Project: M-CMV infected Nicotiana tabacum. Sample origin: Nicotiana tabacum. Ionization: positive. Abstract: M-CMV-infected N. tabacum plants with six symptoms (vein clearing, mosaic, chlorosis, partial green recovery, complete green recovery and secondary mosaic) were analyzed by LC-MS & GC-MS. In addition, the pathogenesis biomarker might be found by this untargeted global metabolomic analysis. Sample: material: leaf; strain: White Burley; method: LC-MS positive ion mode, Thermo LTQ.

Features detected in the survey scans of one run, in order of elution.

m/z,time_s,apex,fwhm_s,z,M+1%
154.8,1,2.8e5,2,1,6
182.8,1,8.8e4,2,-,-
138.8,33,4.4e6,5,1,2
184.7,33,3.9e5,5,-,-
152.0,33,3.8e5,5,-,-
194.1,33,1.2e5,5,-,-
166.7,34,3.7e6,5,1,3
234.7,34,7.1e5,5,1,16
146.1,34,6.7e5,6,1,17
218.8,34,6.2e5,5,-,-
164.9,34,3.7e5,5,-,-
156.7,34,3.1e5,5,-,-
133.0,34,1.5e5,5,-,-
163.0,34,1.2e5,5,-,-
248.2,34,9.7e4,2,-,-
262.7,34,9.5e4,5,-,-
459.0,34,7.5e4,5,1,48
122.9,34,4.1e6,5,1,13
150.9,34,1.6e6,5,-,-
136.8,34,9.1e5,5,-,-
152.9,34,7.4e5,5,-,-
105.0,34,5.4e5,5,-,-
194.8,34,3.7e5,5,-,-
250.8,34,2.8e5,6,-,-
220.9,34,2.3e5,4,1,24
119.0,34,2.1e5,5,-,-
134.9,34,2.0e5,5,-,-
184.1,34,1.8e5,4,-,-
219.9,34,1.7e5,5,-,-
89.1,34,1.6e5,5,-,-
178.9,34,1.1e5,5,-,-
107.0,34,8.7e4,5,-,-
246.9,34,7.2e4,5,-,-
120.9,35,9.1e5,5,-,-
180.7,35,5.4e5,5,-,-
148.9,35,5.1e5,5,-,-
234.1,35,2.4e5,5,-,-
232.8,35,2.1e5,5,-,-
248.8,35,1.7e5,5,-,-
142.8,35,1.1e5,5,-,-
106.0,35,8.9e4,5,-,-
250.0,35,1.7e5,5,-,-
278.4,36,7.7e4,3,-,-
320.9,37,9.9e4,2,-,-
337.0,37,9.4e4,2,-,-
170.8,38,1.1e5,8,-,-
420.8,38,9.1e4,2,-,-
290.9,38,6.7e5,2,-,-
206.9,38,5.8e5,2,-,-
168.8,38,5.6e5,2,-,-
374.8,38,2.8e5,1,1,7
542.7,38,2.1e5,3,-,-
292.9,38,1.6e5,2,1,7
209.0,38,1.4e5,2,-,-
544.7,38,9.4e4,2,-,-
626.6,38,8.9e4,3,-,-
460.8,38,8.4e4,2,-,-
534.8,38,8.1e4,2,1,18
112.9,38,3.2e5,1,-,-
281.0,38,2.2e5,2,-,-
114.9,38,1.7e5,1,-,-
364.8,38,1.6e5,2,-,-
283.0,38,1.5e5,2,-,-
112.0,38,9.9e4,4,-,-
448.8,38,8.6e4,1,-,-
532.8,38,8.2e4,3,-,-
524.8,38,7.2e4,2,-,-
219.0,39,3.0e5,2,-,-
177.2,39,1.3e5,2,-,-
189.1,39,1.2e5,2,-,-
186.9,39,9.4e4,1,-,-
271.0,39,7.8e4,2,-,-
325.3,39,7.6e4,1,1,24
185.0,39,3.3e5,2,-,-
225.1,39,1.5e5,1,-,-
133.0,39,1.2e5,3,-,-
134.0,40,2.6e5,2,-,-
226.1,40,9.5e4,2,-,-
181.1,40,7.1e4,8,-,-
104.0,40,2.4e6,3,1,6
147.0,40,1.6e6,2,-,-
170.0,40,4.9e5,3,-,-
120.0,40,2.9e5,2,1,7
339.2,40,1.8e5,2,1,14
188.0,40,1.3e5,2,1,14
187.2,40,9.8e4,3,-,-
148.0,41,1.1e6,2,1,7
202.0,41,1.6e5,3,-,-
84.0,41,8.4e4,2,-,-
356.3,41,8.1e4,2,-,-
205.1,42,1.2e6,3,1,10
176.2,42,1.0e5,2,-,-
265.2,42,8.7e4,2,1,19
198.1,42,1.1e6,2,1,8
169.1,42,4.2e5,2,-,-
163.0,42,2.7e5,3,1,10
204.2,42,1.8e5,4,-,-
145.0,42,1.4e5,3,-,-
180.1,42,9.9e4,4,-,-
309.2,42,9.2e4,2,-,-
